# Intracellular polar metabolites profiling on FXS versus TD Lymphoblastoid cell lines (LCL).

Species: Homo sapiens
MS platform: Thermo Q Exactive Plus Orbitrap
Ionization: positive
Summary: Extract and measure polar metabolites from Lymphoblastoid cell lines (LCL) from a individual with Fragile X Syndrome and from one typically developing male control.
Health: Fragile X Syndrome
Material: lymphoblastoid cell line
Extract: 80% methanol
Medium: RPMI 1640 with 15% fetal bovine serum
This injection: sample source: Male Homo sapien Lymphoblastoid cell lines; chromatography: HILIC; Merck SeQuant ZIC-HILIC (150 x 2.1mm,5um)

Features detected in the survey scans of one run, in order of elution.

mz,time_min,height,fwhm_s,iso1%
284.134,7.44,2.1e4,9,-
183.086,7.47,1.8e5,10,-
212.087,7.47,1.3e5,29,-
322.106,7.47,9.9e4,9,-
236.149,7.47,9.0e4,13,-
222.116,7.47,8.2e4,43,-
304.086,7.47,8.1e4,10,-
129.055,7.47,6.7e4,14,-
111.044,7.47,4.5e4,16,-
147.065,7.47,4.3e4,12,-
165.076,7.47,4.3e4,12,-
83.050,7.47,3.6e4,13,-
297.242,7.47,2.8e4,25,-
154.980,7.47,2.7e4,19,-
130.163,7.47,2.4e4,16,-
179.126,7.49,4.3e4,49,-
159.157,7.49,3.6e4,29,-
365.207,7.49,2.7e4,32,-
105.045,7.49,2.4e4,14,-
138.066,7.49,2.0e4,12,-
212.103,7.52,1.1e5,20,-
150.091,7.52,4.3e4,52,-
124.034,7.52,3.7e4,13,-
212.077,7.52,3.3e4,10,-
79.042,7.52,2.1e4,13,-
241.129,7.54,1.2e5,12,-
200.962,7.54,4.5e4,27,-
158.981,7.54,3.5e4,22,-
395.047,7.56,8.0e4,12,-
495.062,7.56,6.9e4,9,-
660.063,7.56,3.6e4,9,-
217.894,7.56,3.3e4,29,-
209.987,7.56,1.8e4,10,-
350.101,7.56,1.6e4,6,-
446.053,7.59,3.5e5,10,-
444.056,7.59,2.9e5,10,-
336.053,7.59,2.8e5,10,-
285.047,7.59,2.3e5,10,-
274.092,7.59,2.2e5,13,14
448.050,7.59,2.0e5,10,-
179.040,7.59,1.9e5,10,-
342.044,7.59,1.8e5,10,-
501.053,7.59,1.8e5,10,-
287.044,7.59,1.6e5,10,-
497.059,7.59,1.6e5,10,-
393.050,7.59,1.3e5,10,-
283.050,7.59,1.3e5,13,-
707.075,7.59,1.2e5,10,-
450.047,7.59,9.4e4,12,-
503.050,7.59,7.8e4,10,-
181.037,7.59,7.2e4,10,-
552.059,7.59,5.8e4,6,-
289.041,7.59,4.6e4,9,-
344.041,7.59,4.5e4,10,-
79.229,7.59,4.3e4,10,-
79.007,7.59,3.7e4,7,-
79.451,7.59,3.6e4,7,-
397.044,7.59,3.3e4,6,-
252.107,7.59,3.1e4,9,-
362.101,7.59,3.0e4,9,-
656.069,7.59,2.5e4,7,-
499.056,7.61,2.5e5,10,-
247.140,7.61,2.4e5,16,13
177.043,7.61,2.0e5,10,-
391.053,7.61,1.6e5,10,-
442.059,7.61,1.1e5,10,-
389.056,7.61,7.7e4,9,-
721.054,7.61,6.6e4,10,-
658.065,7.61,4.6e4,12,-
231.097,7.61,4.5e4,39,-
605.062,7.61,4.0e4,9,-
607.059,7.61,3.7e4,7,-
505.048,7.61,3.4e4,6,-
662.059,7.61,3.3e4,9,-
554.057,7.61,3.0e4,9,-
196.073,7.64,1.1e5,19,-
196.007,7.64,9.8e4,23,-
103.123,7.64,6.9e4,14,-
147.055,7.64,6.3e4,32,-
346.124,7.64,3.3e4,7,-
198.010,7.66,1.8e5,27,-
212.084,7.66,1.3e5,40,-
194.010,7.66,1.2e5,22,-
156.984,7.66,1.1e5,25,-
292.102,7.66,7.0e4,12,-
200.007,7.66,6.8e4,23,-
178.071,7.66,6.4e4,10,-
214.942,7.66,2.9e4,25,-
198.004,7.66,2.9e4,17,-
168.065,7.66,2.2e4,10,-
310.113,7.69,1.5e5,9,-
182.033,7.69,1.5e5,38,-
174.087,7.69,1.4e5,22,-
191.103,7.69,7.1e4,9,-
198.965,7.69,6.2e4,29,-
124.036,7.69,5.6e4,13,-
380.112,7.69,5.3e4,9,-
206.154,7.69,4.5e4,14,-
162.076,7.69,4.4e4,29,-
366.132,7.69,3.8e4,10,-
